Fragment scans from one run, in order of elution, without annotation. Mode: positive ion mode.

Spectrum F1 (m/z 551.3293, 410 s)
89.0608 6
102.0691 2
121.0653 4
124.0822 2
133.0872 7
135.0832 1
144.0774 1
147.0806 2
165.0933 2
166.0923 1
177.1134 4
221.1405 1
233.0733 1
247.2081 3
271.1560 1
287.1521 2
291.2355 1
407.2077 3
451.2334 4
463.2531 1
495.2615 2
507.2870 1
539.2883 1
549.3192 18
549.6534 16
551.3256 100

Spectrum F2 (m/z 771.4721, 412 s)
89.0608 2
121.0666 1
124.0818 1
133.0876 4
144.0783 1
165.0930 1
166.0938 1
177.1133 2
221.1400 1
247.2095 2
291.2357 2
407.2103 1
451.2338 1
768.4572 1
768.9670 1
769.4742 1
771.4692 100

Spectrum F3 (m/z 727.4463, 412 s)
89.0610 2
102.0685 1
121.0670 1
124.0829 1
133.0880 4
147.0823 1
155.1008 1
165.0927 1
166.0932 1
177.1142 2
247.2096 2
291.2353 1
451.2369 1
724.4331 1
724.9355 1
725.4377 1
727.4427 100

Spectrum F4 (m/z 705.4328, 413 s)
89.0611 2
102.0689 1
121.0664 1
124.0825 1
133.0874 4
147.0822 1
165.0930 1
177.1145 1
247.2094 2
291.2351 1
365.1404 2
702.4197 2
702.9261 1
703.4240 1
705.4299 100

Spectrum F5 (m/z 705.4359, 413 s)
89.0618 1
121.0667 1
124.0827 1
133.0887 3
144.0792 1
165.0946 1
177.1152 1
247.2113 1
291.2368 1
365.1425 2
451.2401 1
702.4247 2
702.9262 1
703.4305 1
705.4341 100

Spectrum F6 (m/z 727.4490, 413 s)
89.0616 2
121.0675 1
124.0840 1
133.0882 2
144.0812 1
165.0946 1
177.1155 1
247.2104 1
291.2370 1
407.2144 1
451.2380 1
724.4388 1
724.9396 1
725.4450 1
727.4476 100

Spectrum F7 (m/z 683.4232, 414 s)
89.0616 1
102.0696 1
121.0665 1
133.0887 2
165.0937 1
177.1157 1
247.2104 1
291.2375 1
640.3682 1
680.4111 2
680.9129 1
681.4164 1
683.4203 100

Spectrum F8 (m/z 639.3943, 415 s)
89.0618 2
121.0670 1
133.0881 2
177.1155 1
247.2097 1
291.2362 1
365.1417 1
596.3405 1
636.3829 2
636.8850 1
637.3856 1
639.3926 100

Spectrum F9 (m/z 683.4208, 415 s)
89.0614 1
121.0662 1
133.0882 2
165.0942 1
177.1152 1
247.2097 1
291.2372 1
341.2724 1
680.4102 2
680.9128 1
681.4169 1
683.4197 100

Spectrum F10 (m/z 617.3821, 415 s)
89.0614 1
102.0693 1
121.0673 1
133.0885 2
147.0830 1
165.0944 1
177.1147 1
247.2109 1
291.2350 1
337.1118 1
477.9961 1
540.0154 3
558.0255 1
574.3246 1
614.3695 2
614.8738 2
615.3729 1
617.3790 100

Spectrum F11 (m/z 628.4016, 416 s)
89.0618 51
121.0667 29
133.0883 85
144.0797 44
147.0835 17
165.0934 13
166.0930 29
177.1147 48
188.1069 11
221.1424 18
247.2106 45
248.2119 14
291.2370 29
363.1821 19
407.2086 48
408.2165 12
451.2374 70
452.2422 18
495.2668 42
496.2696 11
539.2896 16
595.3658 100
595.8674 66
596.3710 47
596.8724 11
603.3463 17
625.3672 36
625.8694 11

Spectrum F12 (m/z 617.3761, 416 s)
89.0609 1
121.0658 1
133.0876 2
165.0924 1
177.1137 1
247.2090 1
291.2363 1
331.9595 1
337.1092 1
393.9778 1
413.9794 1
415.9730 1
455.9931 1
475.9992 1
477.9955 2
540.0129 5
558.0221 2
574.3195 1
614.3676 2
614.8696 1
615.3710 1
617.3750 100

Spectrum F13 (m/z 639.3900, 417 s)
89.0609 1
121.0673 1
133.0888 2
165.0919 1
177.1130 1
247.2086 1
291.2350 1
365.1420 1
573.3535 1
636.3808 2
636.8801 1
637.3773 1
639.3885 100

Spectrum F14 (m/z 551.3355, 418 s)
85.1020 1
89.0618 1
121.0668 2
133.0877 2
177.1136 1
247.2086 1
287.1449 1
419.2285 1
548.3246 2
548.8262 1
549.3387 1
551.3348 100

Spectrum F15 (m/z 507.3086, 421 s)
71.0890 3
89.0614 5
121.0663 7
133.0871 5
211.0958 4
214.1203 2
233.0864 2
321.2418 2
504.2332 3
504.2973 4
504.7919 3
505.2476 2
505.3138 6
507.3071 100

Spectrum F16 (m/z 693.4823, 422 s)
102.0679 1
133.0881 1
337.1063 2
338.1118 1
341.2096 1
353.2077 1
379.1550 6
380.1588 1
385.1777 1
690.4198 12
690.9208 8
691.4230 5
691.9305 2
693.4821 100

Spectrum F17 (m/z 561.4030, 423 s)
560.3565 1
561.4028 100

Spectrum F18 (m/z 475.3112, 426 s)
473.3495 100
475.3098 37

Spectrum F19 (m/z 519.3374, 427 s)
516.3295 4
517.3759 100
519.3369 93

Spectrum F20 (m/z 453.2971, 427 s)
89.0605 4
133.0887 5
149.0611 1
177.1166 1
233.0583 1
303.1174 1
385.1848 3
389.2535 1
450.2878 9
450.7914 4
451.2726 2
453.2964 100

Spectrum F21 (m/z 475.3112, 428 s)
472.3026 4
472.8009 3
473.3494 100
475.3095 87

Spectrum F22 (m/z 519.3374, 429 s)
89.0610 1
102.0685 1
133.0878 3
385.1750 1
395.1369 1
413.1528 1
431.1578 1
516.3254 3
516.8317 2
517.3774 20
519.3380 100

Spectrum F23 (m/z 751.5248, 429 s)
751.5248 100

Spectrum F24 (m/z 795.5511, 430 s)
795.5515 100

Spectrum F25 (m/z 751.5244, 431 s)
751.5246 100

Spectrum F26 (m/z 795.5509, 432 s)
795.5515 100

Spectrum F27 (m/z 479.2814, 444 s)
133.0846 3
137.0007 42
147.0213 8
173.0023 5
191.0124 15
193.0646 14
200.9971 15
219.0071 100
220.0096 9
237.0189 8
275.0711 6
293.0818 8
349.1452 6
359.1837 8
477.3242 23

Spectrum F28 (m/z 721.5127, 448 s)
445.2395 3
446.2378 1
719.4866 1
721.5130 100

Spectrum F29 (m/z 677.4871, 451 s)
184.0753 1
337.1054 1
365.1412 2
675.4714 1
677.4865 100

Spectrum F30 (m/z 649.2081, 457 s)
149.0607 23
337.1054 28
338.1092 5
585.4168 8
646.3909 3
646.4556 6
647.4264 100
649.2086 74

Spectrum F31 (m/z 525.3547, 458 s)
89.0593 13
133.0877 7
327.2016 4
523.3456 5
525.3527 100

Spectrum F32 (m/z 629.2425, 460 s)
89.0605 2
261.1127 39
262.1196 4
337.1044 2
409.1275 23
410.1331 7
507.2042 11
508.1887 2
627.3881 5
629.2404 100

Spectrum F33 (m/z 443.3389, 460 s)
171.1201 6
303.1931 5
389.1785 5
441.1668 5
441.2329 7
441.3154 6
443.3385 100

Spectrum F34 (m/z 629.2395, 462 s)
149.0616 2
163.0786 2
189.0195 2
261.0700 2
261.1111 29
262.1160 4
287.0919 2
337.1161 1
385.1671 2
409.1283 30
410.1358 7
449.1556 2
507.2013 11
508.2104 2
513.2942 1
611.2347 1
626.3414 4
627.4225 2
629.2405 100

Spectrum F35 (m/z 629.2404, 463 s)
95.0871 1
105.0311 1
163.0761 2
189.0175 4
243.1012 1
252.1817 1
261.1118 31
262.1181 4
287.0930 2
293.2131 1
385.1643 1
409.1302 28
410.1335 10
507.2056 11
508.2058 5
509.2108 3
626.3334 2
626.6790 2
627.4201 1
629.2397 100

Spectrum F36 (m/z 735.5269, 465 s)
615.4283 4
616.4338 2
617.4088 2
690.3533 2
732.4942 3
733.4354 3
733.5087 5
735.5280 100

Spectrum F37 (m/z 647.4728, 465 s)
129.0179 1
233.0292 1
333.2025 1
337.1067 11
526.3446 1
644.0231 1
644.4424 1
645.4034 4
645.4435 6
647.4734 100

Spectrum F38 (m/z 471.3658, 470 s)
135.1204 2
145.1043 2
173.1346 2
229.1590 3
259.2069 2
261.1129 2
365.3249 1
366.2948 2
367.2982 2
383.3337 12
384.3392 5
397.3441 2
407.3375 2
425.3444 13
426.3479 5
435.3338 3
453.3399 38
454.3463 12
455.3409 2
469.3493 2
471.3679 100

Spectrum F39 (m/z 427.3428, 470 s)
125.0964 11
151.0766 21
161.0623 3
169.0830 3
179.0726 30
197.0815 20
207.0589 4
225.0778 21
427.3431 100

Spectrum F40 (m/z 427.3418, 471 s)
125.0601 5
125.0965 17
151.0759 17
179.0725 22
197.0830 12
198.0860 4
207.0665 4
225.0763 21
311.1852 3
427.3415 100

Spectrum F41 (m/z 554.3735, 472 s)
85.1023 3
99.1185 2
327.2025 3
421.1929 3
441.2304 3
554.3753 100

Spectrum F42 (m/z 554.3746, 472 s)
145.0988 3
517.3334 7
518.3251 4
519.3409 3
551.3794 3
551.6358 3
554.3743 100

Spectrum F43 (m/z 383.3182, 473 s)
111.0372 10
129.0481 13
145.0438 7
347.2992 5
363.3217 11
365.3081 7
381.3332 63
383.3150 100

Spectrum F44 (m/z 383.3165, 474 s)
95.0063 5
127.0325 15
129.0494 15
145.0438 9
363.3256 14
381.3327 55
383.3156 100

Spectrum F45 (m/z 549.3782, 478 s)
337.1107 5
546.4109 8
547.3679 9
549.3784 100

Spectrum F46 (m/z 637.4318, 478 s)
283.2683 3
311.2980 4
337.1116 9
519.2678 8
634.4611 24
635.4040 9
637.4343 100

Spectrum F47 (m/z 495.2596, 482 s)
365.1918 5
383.1325 9
385.1402 5
439.1980 38
440.1964 8
441.2153 7
492.3374 6
493.3371 17
495.2594 100

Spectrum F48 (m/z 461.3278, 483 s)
215.1465 5
337.1092 4
422.3500 10
458.3555 7
461.3260 100

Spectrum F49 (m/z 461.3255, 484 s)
458.3564 25
459.3017 4
459.3507 6
461.3253 100

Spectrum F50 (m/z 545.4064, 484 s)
337.1081 15
485.3617 5
493.2539 6
545.4059 100

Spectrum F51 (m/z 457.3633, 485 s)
147.1186 89
287.2442 85
337.1128 86
421.3474 100
422.3543 88

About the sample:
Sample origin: Homo sapiens
Instrument: maXis
Study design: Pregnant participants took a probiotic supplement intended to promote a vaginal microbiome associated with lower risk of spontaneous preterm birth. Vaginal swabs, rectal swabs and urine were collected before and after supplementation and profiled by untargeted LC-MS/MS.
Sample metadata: method: C18 RP-UHPLC, positive, Bruker maXis Impact; clinical group: pregnant; treatment: before probiotic supplement; material: rectal swab
Study: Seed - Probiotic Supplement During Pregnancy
